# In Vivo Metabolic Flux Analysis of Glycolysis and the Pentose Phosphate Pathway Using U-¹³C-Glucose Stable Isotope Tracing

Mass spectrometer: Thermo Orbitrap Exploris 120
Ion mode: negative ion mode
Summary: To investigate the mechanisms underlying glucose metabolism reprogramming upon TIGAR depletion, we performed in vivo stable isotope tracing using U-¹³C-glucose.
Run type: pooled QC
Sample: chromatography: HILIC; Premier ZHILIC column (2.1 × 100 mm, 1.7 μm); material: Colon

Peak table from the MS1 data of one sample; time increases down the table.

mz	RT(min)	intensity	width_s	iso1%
87.009	6.64	7.8e5	2	-
649.101	6.64	3.9e5	5	-
290.968	6.64	3.8e5	3	-
323.029	6.64	2.9e5	3	-
112.052	6.65	4.2e5	3	-
633.127	6.65	8.0e5	5	-
690.045	6.66	3.3e5	9	-
601.009	6.66	2.7e5	4	26
635.944	6.67	3.3e5	2	21
134.895	6.67	2.8e5	2	-
78.959	6.68	4.7e5	5	-
96.970	6.68	4.3e5	27	-
216.854	6.72	8.4e5	9	-
89.024	6.72	4.6e5	4	-
168.989	6.75	4.8e5	3	-
230.151	6.76	3.2e5	6	14
176.895	6.76	2.9e5	9	-
78.959	6.77	3.3e5	4	-
89.024	6.79	4.3e5	4	-
114.934	6.79	2.8e5	9	-
141.017	6.80	6.3e5	9	-
117.929	6.80	6.0e5	14	-
78.959	6.83	3.0e5	2	-
115.004	6.83	3.4e5	8	-
141.017	6.84	6.7e5	3	-
89.024	6.86	4.3e5	51	-
112.937	6.86	2.1e6	1	-
191.984	6.86	4.5e5	2	-
114.933	6.88	3.0e5	3	-
173.104	6.89	3.1e5	2	-
191.984	6.91	4.3e5	1	-
141.017	6.91	7.4e5	2	-
117.929	6.91	5.8e5	1	-
168.989	6.91	5.7e5	11	-
131.083	6.93	3.0e5	2	-
78.959	6.94	2.5e5	3	-
117.929	6.95	6.4e5	2	-
191.984	6.95	4.5e5	2	-
154.947	6.95	3.3e5	17	-
114.934	6.96	3.2e5	11	-
131.083	6.97	4.1e5	3	7
173.104	6.99	8.7e5	13	-
117.929	6.99	6.5e5	3	-
141.017	7.00	7.7e5	4	-
168.989	7.00	5.4e5	2	-
131.083	7.00	3.8e5	1	-
191.020	7.00	3.3e5	3	-
290.043	7.00	2.9e5	13	9
117.929	7.03	6.7e5	2	-
131.083	7.03	4.0e5	2	-
141.017	7.04	8.2e5	3	-
154.947	7.04	3.5e5	5	-
141.017	7.05	8.1e5	2	-
117.929	7.05	7.0e5	7	-
131.083	7.05	2.9e5	1	-
191.020	7.05	2.8e5	7	-
131.083	7.07	3.2e5	5	-
141.017	7.09	8.1e5	2	-
114.934	7.11	3.2e5	9	-
133.014	7.12	6.0e5	5	-
236.870	7.15	5.3e5	17	-
238.870	7.15	9.8e5	17	2
141.017	7.15	8.1e5	3	-
239.871	7.15	5.7e5	16	-
240.871	7.16	1.4e6	17	-
234.872	7.16	8.9e5	14	-
162.893	7.17	3.7e5	16	-
237.871	7.17	9.3e5	16	-
242.873	7.18	5.5e5	17	-
117.929	7.18	6.3e5	3	-
114.934	7.18	3.0e5	5	-
78.959	7.19	2.9e5	3	-
78.959	7.20	3.1e5	2	-
216.854	7.22	1.2e6	65	-
117.929	7.22	6.5e5	1	-
538.895	7.22	2.9e5	10	-
191.984	7.23	4.8e5	12	-
217.854	7.23	2.8e5	13	7
481.977	7.24	3.6e5	11	14
78.959	7.25	3.1e5	3	-
141.017	7.26	6.7e5	2	-
133.014	7.27	5.4e5	2	-
134.895	7.27	3.0e5	1	-
154.947	7.27	3.0e5	7	-
78.959	7.28	3.5e5	2	-
117.929	7.28	6.9e5	3	-
114.934	7.28	3.2e5	3	-
141.017	7.29	6.7e5	4	-
191.984	7.29	4.6e5	4	-
154.947	7.32	3.3e5	2	-
133.014	7.33	6.1e5	4	-
117.929	7.33	7.6e5	3	-
112.052	7.33	2.9e5	15	-
192.911	7.34	4.2e5	18	-
133.014	7.35	6.0e5	2	-
117.929	7.35	7.3e5	1	-
154.947	7.35	4.1e5	2	-
145.098	7.36	1.2e6	13	-
141.017	7.37	7.4e5	2	-
272.883	7.37	5.4e5	76	-
191.984	7.37	4.5e5	2	-
154.947	7.37	3.8e5	1	-
168.989	7.38	6.4e5	25	-
176.895	7.38	4.0e5	18	-
321.060	7.39	2.6e5	20	-
191.984	7.40	4.2e5	2	-
154.947	7.40	3.8e5	2	-
172.958	7.40	2.8e5	4	-
192.911	7.41	4.6e5	8	-
322.058	7.42	6.1e5	19	-
154.947	7.44	3.9e5	3	-
133.014	7.44	4.8e5	2	-
114.934	7.44	3.8e5	10	-
191.984	7.46	4.5e5	4	-
168.989	7.47	6.5e5	4	-
133.014	7.48	4.2e5	3	-
168.989	7.49	6.8e5	10	-
154.947	7.49	4.0e5	3	-
195.906	7.50	1.3e6	51	-
117.929	7.52	8.0e5	9	-
192.912	7.52	3.9e5	2	-
133.014	7.53	3.9e5	1	-
117.929	7.54	8.2e5	3	-
236.953	7.54	2.9e5	101	-
114.934	7.56	4.0e5	3	-
265.148	7.56	7.6e5	170	-
172.958	7.56	2.6e5	1	-
145.098	7.58	5.6e5	7	-
133.014	7.59	3.0e5	3	-
114.934	7.60	3.9e5	4	-
158.939	7.61	3.4e5	37	-
191.984	7.61	4.7e5	11	-
112.052	7.61	2.7e5	8	-
154.947	7.64	3.6e5	4	-
168.989	7.68	6.3e5	2	-
154.947	7.68	3.2e5	1	-
141.017	7.69	9.2e5	5	-
112.052	7.69	2.6e5	10	-
117.929	7.70	8.4e5	9	-
145.098	7.70	3.0e5	6	-
114.934	7.72	3.5e5	1	-
191.984	7.73	4.7e5	6	-
114.934	7.73	4.0e5	3	-
192.911	7.73	4.2e5	11	-
158.939	7.73	2.9e5	2	-
89.024	7.75	3.2e5	3	-
168.989	7.76	6.9e5	6	-
117.929	7.76	8.0e5	3	-
191.984	7.77	4.5e5	5	-
369.925	7.77	2.6e5	77	-
217.003	7.78	6.3e5	29	-
192.912	7.82	3.2e5	1	-
370.923	7.82	3.0e5	113	-
117.929	7.83	7.9e5	1	-
141.017	7.85	9.7e5	11	-
154.947	7.85	3.5e5	3	-
236.971	7.85	1.4e6	144	-
168.989	7.86	6.9e5	9	-
191.984	7.86	4.5e5	5	-
89.024	7.86	3.2e5	5	-
217.003	7.86	6.4e5	19	-
117.929	7.88	8.5e5	4	-
114.934	7.89	3.8e5	4	-
117.929	7.91	8.2e5	1	-
154.947	7.93	3.1e5	1	-
89.024	7.93	2.9e5	4	-
117.929	7.94	7.9e5	3	-
154.947	7.94	3.3e5	2	-
168.989	7.95	6.8e5	2	-
114.934	7.96	3.8e5	1	-
114.934	7.97	3.7e5	1	-
89.024	7.97	2.8e5	2	-
117.929	7.97	8.0e5	2	-
134.895	7.98	4.6e5	2	-
114.934	7.99	3.3e5	1	-
89.024	7.99	2.7e5	2	-
191.984	7.99	4.6e5	8	-
154.947	8.02	3.3e5	5	-
114.934	8.02	3.8e5	4	-
117.929	8.04	8.4e5	4	-
134.895	8.05	4.9e5	9	-
191.984	8.06	4.4e5	2	-
117.929	8.07	8.5e5	5	-
168.989	8.07	7.1e5	5	-
89.024	8.07	3.0e5	5	-
141.017	8.08	8.7e5	4	-
154.947	8.08	3.6e5	5	-
229.930	8.09	6.0e5	47	-
168.989	8.12	7.3e5	2	-
192.911	8.12	3.5e5	29	-
141.017	8.14	8.5e5	2	-
134.895	8.15	4.9e5	1	-
191.984	8.16	4.4e5	2	-
114.934	8.16	3.8e5	4	-
168.989	8.17	7.1e5	2	-
114.934	8.17	4.1e5	2	-
141.017	8.19	8.5e5	3	-
117.929	8.19	8.6e5	9	-
217.003	8.20	6.0e5	36	-
168.989	8.20	7.7e5	2	-
